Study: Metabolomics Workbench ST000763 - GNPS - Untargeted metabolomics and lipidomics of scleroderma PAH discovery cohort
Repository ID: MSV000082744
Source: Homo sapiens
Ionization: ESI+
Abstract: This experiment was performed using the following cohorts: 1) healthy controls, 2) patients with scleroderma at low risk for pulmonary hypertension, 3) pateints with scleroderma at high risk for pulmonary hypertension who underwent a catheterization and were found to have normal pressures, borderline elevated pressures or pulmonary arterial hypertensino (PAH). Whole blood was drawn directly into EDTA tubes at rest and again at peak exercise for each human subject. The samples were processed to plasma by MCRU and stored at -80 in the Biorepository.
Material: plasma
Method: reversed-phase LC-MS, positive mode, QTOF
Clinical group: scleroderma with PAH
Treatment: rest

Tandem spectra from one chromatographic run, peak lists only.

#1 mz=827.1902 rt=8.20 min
minor, 0-10%: 185.0759, 655.6241, 797.6720, 817.6935 | intermediate, 10-50%: 184.0739, 654.6147, 778.6046, 779.6133, 827.1866 | dominant, 50-100%: 815.7014, 816.7032

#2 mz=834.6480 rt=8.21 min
minor, 0-10%: 184.0743, 484.2838, 614.6270, 632.6348, 693.6169, 805.1365, 816.6201 | intermediate, 10-50%: 361.2747, 474.3698 | dominant, 50-100%: 834.6500

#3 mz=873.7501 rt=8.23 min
minor, 0-10%: 786.5970 | intermediate, 10-50%: 184.0736, 873.7382 | dominant, 50-100%: 815.6977

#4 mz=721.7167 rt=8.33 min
minor, 0-10%: 59.0623, 100.1127, 262.2532, 264.2688, 282.2788, 451.2177, 580.5365, 586.5974, 598.6044, 630.5991, 634.6099, 653.3023 | intermediate, 10-50%: 88.1134, 604.6026, 616.5992, 622.6145 | dominant, 50-100%: 721.7167

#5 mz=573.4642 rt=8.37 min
minor, 0-10%: 83.0865, 88.1133, 100.1125, 101.1102, 183.1795, 183.1995, 184.0764, 483.3079, 495.2805, 513.4149, 543.3668 | intermediate, 10-50%: 59.0622 | dominant, 50-100%: 573.4664

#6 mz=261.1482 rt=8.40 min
minor, 0-10%: 83.0018, 88.1155, 109.1054, 140.9818, 143.0641, 159.0332, 178.0613, 200.9703, 220.0968, 226.1982, 261.1520 | intermediate, 10-50%: 99.9802, 140.0042, 141.0024, 141.0384, 158.9935, 159.9998, 160.0366, 201.0281, 201.0525, 201.0653, 201.0902 | dominant, 50-100%: 98.9760

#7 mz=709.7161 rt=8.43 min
minor, 0-10%: 59.0630, 252.2664, 264.2695, 282.2795, 586.5866, 632.6263 | intermediate, 10-50%: 88.1137, 604.6019, 622.6151 | dominant, 50-100%: 709.7178

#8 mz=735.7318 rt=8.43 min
minor, 0-10%: 264.2688, 282.2781, 600.5998, 612.6115, 636.6337 | intermediate, 10-50%: 88.1136, 630.6196, 648.6296 | dominant, 50-100%: 735.7327

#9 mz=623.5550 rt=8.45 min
minor, 0-10%: 237.2413, 575.5963 | intermediate, 10-50%: 236.2384, 264.2687, 265.2726, 587.5951 | dominant, 50-100%: 605.6064

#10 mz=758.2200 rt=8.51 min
minor, 0-10%: 147.0664, 184.0734, 207.0327, 221.0845, 267.0002, 295.1021, 326.9654, 341.0179, 355.0694, 415.0356, 429.0890, 475.0057, 755.8100 | intermediate, 10-50%: 281.0509, 503.1060 | dominant, 50-100%: 758.2198

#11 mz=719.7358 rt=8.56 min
minor, 0-10%: 266.2853, 282.2798, 283.2844, 339.2936, 340.2912, 614.6215 | intermediate, 10-50%: 88.1133, 632.6299 | dominant, 50-100%: 719.7381

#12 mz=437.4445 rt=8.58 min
minor, 0-10%: 71.0840, 84.0824, 86.0990, 89.1168, 101.1074, 113.1354, 114.1368, 210.1845, 239.1314, 261.1549, 279.1547, 350.3575, 352.1798, 379.2368 | intermediate, 10-50%: 150.0276, 167.0347, 168.0427, 280.1648, 350.3385, 354.1811 | dominant, 50-100%: 88.1134, 149.0230, 392.2850

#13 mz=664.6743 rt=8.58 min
minor, 0-10%: 59.0618, 59.0679, 88.1125, 100.1110, 102.1300, 264.2736, 278.2863, 279.2862, 339.2943, 365.3022, 368.3933, 377.2560, 495.2545, 496.2726, 552.3347, 563.4066, 577.4202, 606.6191, 608.3941, 629.6395, 644.6270, 646.5568, 647.3946, 647.5424 | intermediate, 10-50%: 629.5385, 646.6377, 647.6603 | dominant, 50-100%: 664.6700

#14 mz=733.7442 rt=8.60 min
minor, 0-10%: 59.0647, 100.1177, 177.1107, 184.0721, 185.0759, 266.2856, 267.2803, 282.2732, 579.5176, 600.5065, 615.6266, 616.6120, 648.6313, 673.6517, 698.4917, 698.5961, 715.7162, 716.6227 | intermediate, 10-50%: 102.1283, 616.6414, 633.6329, 634.6133, 715.6274 | dominant, 50-100%: 632.6349, 634.6454, 733.7505

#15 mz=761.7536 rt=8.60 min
minor, 0-10%: 264.2691, 308.2976, 310.3077, 626.6102, 626.6390, 662.6264, 701.5538, 743.6180, 744.5462, 759.1700 | intermediate, 10-50%: 185.0774, 662.6486, 761.7576 | dominant, 50-100%: 184.0739, 644.6371

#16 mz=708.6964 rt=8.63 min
minor, 0-10%: 88.1146, 184.0733, 264.2521, 265.2793, 368.3288, 386.3520, 387.3441, 387.3742, 495.2426, 551.3316, 593.5204, 593.5435, 593.6047, 607.3966, 632.6027, 645.6270, 645.6542, 663.6390, 667.2370, 673.6396, 691.4673, 691.5140, 691.5716, 691.6885 | intermediate, 10-50%: 59.0632, 663.4536 | dominant, 50-100%: 708.6946

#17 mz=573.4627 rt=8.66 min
minor, 0-10%: 253.9841, 537.5280, 555.5364 | intermediate, 10-50%: 191.0656, 209.0829, 284.2727, 311.2930, 555.5114 | dominant, 50-100%: 59.0636, 191.0754

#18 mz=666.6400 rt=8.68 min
minor, 0-10%: 88.1130, 264.2729, 339.3201, 341.2924, 395.3542, 413.2705, 603.6173, 617.5762, 618.6123, 631.6342, 648.5884, 649.5463, 649.5592, 649.6106, 649.6323 | intermediate, 10-50%: 252.2695, 339.2903, 367.3186, 369.3493, 630.6260 | dominant, 50-100%: 631.5616, 648.6282, 666.6339

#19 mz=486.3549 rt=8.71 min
minor, 0-10%: 58.0665, 59.0639, 88.0738, 100.1092, 100.1208, 102.1266, 299.1548, 303.9981, 399.2284, 403.2047, 456.3348 | intermediate, 10-50%: 88.1135, 399.2566 | dominant, 50-100%: 486.3511

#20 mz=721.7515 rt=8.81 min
minor, 0-10%: 59.0624, 100.1135, 102.1287, 184.0709, 264.2699, 266.2870, 292.2975, 369.3498, 370.3519, 451.2206, 579.5319, 604.5950, 604.6196, 606.5517, 616.6382, 620.6302, 621.6454, 658.6478, 676.6352, 676.6619, 681.3473, 703.7206, 704.6149 | intermediate, 10-50%: 88.1137, 580.5372, 622.6387, 634.6459 | dominant, 50-100%: 721.7446

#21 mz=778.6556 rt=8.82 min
minor, 0-10%: 193.0162, 237.0430, 461.2920, 489.3199, 547.4792, 575.5008, 627.5366, 713.5645, 725.6071, 761.6302 | intermediate, 10-50%: 221.0467, 473.3282 | dominant, 50-100%: 743.6140, 778.6512

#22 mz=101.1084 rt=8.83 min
minor, 0-10%: 58.0702 | intermediate, 10-50%: 55.0576, 60.0495 | dominant, 50-100%: 56.0615, 59.0640, 84.0919

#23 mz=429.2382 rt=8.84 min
minor, 0-10%: 59.0672, 71.0850, 81.0727, 84.0795, 100.1112, 102.1285, 103.1346, 135.1157, 137.0936, 173.0912, 175.1136, 215.1350, 219.1427, 247.1661, 263.0795, 383.3359 | intermediate, 10-50%: 88.1142, 163.1115, 177.0866, 191.1088, 401.3365 | dominant, 50-100%: 165.0894, 429.2375

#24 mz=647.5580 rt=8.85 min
minor, 0-10%: 267.2880, 332.3154, 360.3632, 441.2932, 629.6119, 629.6321, 630.5915 | dominant, 50-100%: 612.5907, 647.5551

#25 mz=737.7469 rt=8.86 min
minor, 0-10%: 282.2791, 602.6229, 614.6216, 638.6399 | intermediate, 10-50%: 264.2691, 650.6425 | dominant, 50-100%: 88.1136, 632.6331, 737.7452

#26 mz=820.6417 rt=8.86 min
minor, 0-10%: 161.1314, 243.2129, 261.2195, 263.1585, 337.2730, 430.2431, 499.3756, 523.3726, 527.3997, 599.5009, 632.6342, 672.6168, 673.6301, 712.5712, 733.5647, 743.6245, 758.5710, 760.5886, 785.6138, 785.6344, 785.6766, 803.6204, 803.6886 | intermediate, 10-50%: 525.3939, 597.4844 | dominant, 50-100%: 820.6412

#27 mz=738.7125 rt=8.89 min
minor, 0-10%: 265.2719, 603.6310, 615.6288, 639.6514, 650.6464, 656.6479, 672.6254, 694.6134, 703.5847 | intermediate, 10-50%: 89.1172, 264.2690, 632.6332, 651.6489 | dominant, 50-100%: 88.1140, 633.6375

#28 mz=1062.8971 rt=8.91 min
minor, 0-10%: 308.2961, 309.3006, 640.5734 | intermediate, 10-50%: 413.2668, 1045.8370 | dominant, 50-100%: 672.6262, 1062.9004

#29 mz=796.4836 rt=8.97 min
minor, 0-10%: 161.1329, 184.0732, 709.3848, 779.6189 | intermediate, 10-50%: 499.3766, 525.3941 | dominant, 50-100%: 573.4877, 796.4847

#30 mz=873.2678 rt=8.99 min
minor, 0-10%: 59.0629, 184.0742, 574.4465, 599.5031, 604.5294, 758.5635, 760.2515, 785.5811, 786.5555, 788.5612, 791.3990, 804.5540, 813.3826, 813.4373, 813.4841, 813.5948, 815.7480, 855.7828, 864.5459, 870.9153 | intermediate, 10-50%: 786.6036 | dominant, 50-100%: 873.2640

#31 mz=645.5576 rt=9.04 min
minor, 0-10%: 71.0863, 98.9845, 135.1173, 147.1141, 149.1317, 161.1344, 175.1442, 183.2111, 215.1815, 217.1934, 233.2240, 243.2139, 257.2287, 273.2711, 277.2144, 281.1881, 287.2661, 459.2737, 460.2815, 463.4002, 585.2913, 627.6095, 627.6324 | intermediate, 10-50%: 367.3344 | dominant, 50-100%: 369.3517, 645.5645

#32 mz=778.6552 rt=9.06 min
minor, 0-10%: 193.0146, 209.0091, 237.0424, 461.2991, 491.3459, 547.4778, 549.4832, 577.5278, 661.6661, 679.6847, 713.5800, 731.5773, 760.6511, 761.6282, 761.6553 | intermediate, 10-50%: 221.0472, 473.3279, 725.6084 | dominant, 50-100%: 743.6177, 778.6533

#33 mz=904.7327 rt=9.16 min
minor, 0-10%: 100.1125, 184.0739, 359.0827, 415.1419, 603.5236, 621.3190, 680.6082, 681.3998, 844.6132, 901.8223 | intermediate, 10-50%: 887.5671 | dominant, 50-100%: 904.7366

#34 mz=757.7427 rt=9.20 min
minor, 0-10%: 55.0574, 83.0875, 337.2418, 338.2455, 697.5865, 755.3207 | dominant, 50-100%: 100.1134, 757.7397

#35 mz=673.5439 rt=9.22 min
intermediate, 10-50%: 358.3401 | dominant, 50-100%: 638.6135

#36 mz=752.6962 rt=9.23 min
minor, 0-10%: 89.1191, 361.2652, 431.2932, 611.5449 | intermediate, 10-50%: 88.0762, 369.3508 | dominant, 50-100%: 88.1135

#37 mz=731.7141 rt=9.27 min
minor, 0-10%: 74.0977, 88.1152, 100.1070, 102.1348, 165.1263, 618.5135, 671.4554, 671.5907, 714.5308 | intermediate, 10-50%: 696.5941, 713.4390, 713.6954 | dominant, 50-100%: 184.0729, 731.7076

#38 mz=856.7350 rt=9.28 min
minor, 0-10%: 74.0989, 88.1135, 102.1277, 184.0737, 261.2184, 521.2533, 545.4622, 547.4648, 549.4841, 573.4796, 574.4824, 576.5161, 577.5207, 578.5261, 599.4958, 599.5244, 600.5046, 600.5426, 625.5132, 773.5397, 779.5135, 821.5894, 821.6155, 838.6230, 838.7366 | intermediate, 10-50%: 761.5033, 791.5567 | dominant, 50-100%: 856.7299

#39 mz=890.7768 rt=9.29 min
minor, 0-10%: 59.0625, 261.2216, 575.5033, 576.5048, 589.4829, 590.4875, 591.4893, 592.5075, 593.5120, 601.5224, 602.5220, 603.5278, 616.5041, 617.5074, 805.6225, 837.7363, 873.7439 | intermediate, 10-50%: 573.4919, 577.5205, 599.5026 | dominant, 50-100%: 855.7471, 890.7728

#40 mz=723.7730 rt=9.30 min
minor, 0-10%: 59.0645, 264.2724, 268.2987, 339.2904, 340.3000, 423.3734, 423.3893, 424.3854, 424.3960, 580.5612, 608.5607, 608.5888, 618.6445, 660.6766, 663.4587, 663.5759, 665.5746, 670.6696, 678.6703, 688.6739, 705.7283, 706.6297, 706.6623, 706.7127 | intermediate, 10-50%: 88.1135, 636.6661, 688.6302 | dominant, 50-100%: 723.7726

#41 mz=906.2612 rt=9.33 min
minor, 0-10%: 100.1132, 207.0320, 221.0855, 281.0519, 295.1089, 341.0182, 355.0720, 369.1277, 400.9867, 415.0396, 503.1078, 889.2273 | intermediate, 10-50%: 429.0898 | dominant, 50-100%: 906.2598

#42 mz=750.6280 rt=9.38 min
minor, 0-10%: 453.3941, 477.3912, 522.5206, 575.5040, 651.6873, 732.7238 | dominant, 50-100%: 88.1133

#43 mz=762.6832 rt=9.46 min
minor, 0-10%: 100.1119, 186.0789, 365.3198, 367.3366, 465.3937, 495.4484, 549.4903, 579.5365, 603.5355, 661.5458, 663.4489, 702.6072, 727.6638, 745.6363, 745.7587 | intermediate, 10-50%: 185.0764, 463.3786, 489.3942, 551.5034, 575.5026, 680.6197 | dominant, 50-100%: 184.0730, 369.3530, 577.5172

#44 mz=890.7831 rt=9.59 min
minor, 0-10%: 545.4524, 569.4634, 577.5188, 589.4813, 617.5114, 832.6505, 873.7480 | intermediate, 10-50%: 603.5319, 805.6264 | dominant, 50-100%: 591.4969, 890.7739

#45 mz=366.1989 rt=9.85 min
minor, 0-10%: 127.0859, 181.0594, 196.1045, 201.0461, 223.1075, 265.1388, 283.1825, 331.2529, 331.9417, 349.1803, 349.2370, 349.3016 | intermediate, 10-50%: 366.1996 | dominant, 50-100%: 88.1136, 279.0943

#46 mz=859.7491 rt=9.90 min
minor, 0-10%: 59.0636, 88.1140, 371.2189, 490.5007, 561.4830, 576.5189, 577.5214, 586.4930, 600.5034, 601.5181, 602.5016, 603.5233, 653.5539, 739.5609, 758.5704, 764.5165, 842.6979 | dominant, 50-100%: 859.7480

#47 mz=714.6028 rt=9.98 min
minor, 0-10%: 135.1150, 147.1180, 161.1343, 215.1772, 243.2074 | intermediate, 10-50%: 367.3358, 385.3479 | dominant, 50-100%: 369.3514, 714.5986

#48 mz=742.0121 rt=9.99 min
minor, 0-10%: 576.8314 | intermediate, 10-50%: 577.8509, 659.9276 | dominant, 50-100%: 742.0063

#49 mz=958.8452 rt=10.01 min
minor, 0-10%: 88.1131, 613.5256, 875.7052 | dominant, 50-100%: 876.7100

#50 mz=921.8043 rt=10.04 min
minor, 0-10%: 293.2260, 294.2304, 311.2368, 312.2411, 313.2730, 314.2764, 337.2737, 573.4844, 574.4883, 599.5057, 600.5041, 621.4871, 622.4881, 626.5216, 649.5191, 650.5188, 886.7321, 918.8311 | intermediate, 10-50%: 623.5032, 624.5055, 647.5028, 648.5052, 904.7455 | dominant, 50-100%: 575.5020, 576.5049

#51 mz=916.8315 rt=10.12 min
minor, 0-10%: 88.0758, 601.5151, 605.5510, 617.5134, 899.7608, 913.8955 | intermediate, 10-50%: 88.1136, 603.5344 | dominant, 50-100%: 916.8241
